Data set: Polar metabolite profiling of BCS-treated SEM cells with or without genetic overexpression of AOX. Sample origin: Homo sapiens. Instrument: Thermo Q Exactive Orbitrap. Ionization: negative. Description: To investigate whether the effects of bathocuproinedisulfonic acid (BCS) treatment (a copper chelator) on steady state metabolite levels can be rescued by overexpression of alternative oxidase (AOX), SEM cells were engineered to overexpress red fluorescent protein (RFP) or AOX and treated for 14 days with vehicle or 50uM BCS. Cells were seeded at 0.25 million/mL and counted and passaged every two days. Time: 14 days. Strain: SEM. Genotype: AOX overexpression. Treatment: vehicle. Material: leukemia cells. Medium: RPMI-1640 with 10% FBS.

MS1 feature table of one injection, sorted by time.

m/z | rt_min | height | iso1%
426.967 | 3.69 | 1.2e6 | -
426.913 | 3.69 | 1.1e6 | -
427.171 | 3.69 | 3.8e5 | -
106.736 | 3.69 | 3.8e5 | -
108.994 | 3.69 | 2.2e5 | -
430.929 | 3.71 | 1.0e6 | -
426.877 | 3.71 | 8.2e5 | -
618.958 | 3.71 | 7.0e5 | -
141.955 | 3.71 | 5.6e5 | -
212.965 | 3.71 | 4.8e5 | -
275.987 | 3.71 | 4.8e5 | -
302.966 | 3.71 | 4.6e5 | -
87.009 | 3.71 | 3.9e5 | -
230.962 | 3.71 | 2.4e5 | -
143.966 | 3.71 | 2.2e5 | -
249.150 | 3.71 | 1.8e5 | -
384.943 | 3.73 | 3.4e5 | -
153.007 | 3.74 | 9.6e5 | -
99.009 | 3.74 | 9.3e5 | -
426.961 | 3.74 | 8.7e5 | -
195.004 | 3.74 | 7.8e5 | -
152.983 | 3.74 | 7.6e5 | -
164.017 | 3.74 | 5.7e5 | -
594.978 | 3.74 | 5.0e5 | -
366.969 | 3.74 | 4.9e5 | -
139.963 | 3.74 | 4.6e5 | -
290.957 | 3.74 | 4.5e5 | -
431.934 | 3.74 | 3.2e5 | -
212.984 | 3.74 | 2.8e5 | -
293.967 | 3.76 | 1.0e6 | -
185.960 | 3.76 | 1.3e6 | -
94.996 | 3.76 | 8.4e5 | -
153.988 | 3.76 | 8.1e5 | -
813.925 | 3.76 | 4.3e5 | -
293.952 | 3.76 | 3.2e5 | -
128.964 | 3.79 | 9.3e5 | -
154.996 | 3.79 | 5.6e5 | -
257.863 | 3.81 | 2.7e5 | -
212.017 | 3.81 | 5.3e5 | -
155.988 | 3.81 | 3.4e5 | -
154.966 | 3.81 | 3.1e5 | -
278.983 | 3.81 | 3.1e5 | -
399.968 | 3.84 | 3.7e5 | -
394.751 | 3.85 | 1.3e6 | -
277.994 | 3.86 | 1.3e6 | -
153.988 | 3.86 | 9.4e5 | -
246.985 | 3.86 | 5.9e5 | -
383.950 | 3.86 | 5.4e5 | -
173.006 | 3.88 | 6.5e5 | -
258.099 | 3.88 | 5.9e5 | -
416.946 | 3.88 | 5.6e5 | -
106.996 | 3.91 | 1.1e6 | -
87.996 | 3.91 | 9.6e5 | -
154.993 | 3.91 | 9.0e5 | -
191.020 | 3.91 | 6.8e5 | -
200.956 | 3.91 | 6.7e5 | -
139.023 | 3.91 | 6.5e5 | -
153.988 | 3.93 | 1.2e6 | -
395.165 | 3.95 | 1.2e6 | -
136.994 | 3.96 | 1.3e6 | -
257.937 | 3.96 | 6.9e5 | -
246.985 | 3.96 | 4.8e5 | -
197.977 | 3.98 | 1.2e6 | -
258.018 | 4.00 | 1.3e6 | -
394.742 | 4.00 | 1.1e6 | -
230.946 | 4.01 | 1.3e6 | -
112.987 | 4.01 | 1.3e6 | -
824.911 | 4.01 | 1.3e6 | -
812.923 | 4.01 | 9.8e5 | -
82.996 | 4.01 | 9.0e5 | -
594.978 | 4.01 | 6.8e5 | -
259.970 | 4.03 | 1.2e6 | -
153.988 | 4.06 | 1.3e6 | -
164.017 | 4.06 | 8.1e5 | -
339.961 | 4.06 | 7.5e5 | -
228.008 | 4.06 | 7.1e5 | -
364.992 | 4.06 | 5.0e5 | -
243.988 | 4.07 | 4.4e5 | -
207.982 | 4.08 | 8.4e5 | -
155.989 | 4.08 | 6.5e5 | -
200.984 | 4.08 | 5.9e5 | -
150.002 | 4.10 | 9.4e5 | -
175.485 | 4.10 | 7.8e5 | -
340.954 | 4.10 | 6.9e5 | -
241.974 | 4.13 | 1.1e6 | -
352.981 | 4.13 | 1.1e6 | -
594.978 | 4.13 | 8.1e5 | -
173.006 | 4.15 | 1.2e6 | -
214.995 | 4.18 | 1.0e6 | -
395.050 | 4.20 | 1.2e6 | -
430.931 | 4.20 | 7.6e5 | -
164.017 | 4.20 | 1.3e6 | -
88.106 | 4.20 | 8.1e5 | -
175.982 | 4.20 | 7.3e5 | -
395.926 | 4.22 | 9.7e5 | -
207.982 | 4.23 | 1.4e6 | -
170.991 | 4.23 | 1.3e6 | -
275.013 | 4.23 | 6.4e5 | -
189.979 | 4.25 | 1.3e6 | -
198.986 | 4.28 | 9.0e5 | -
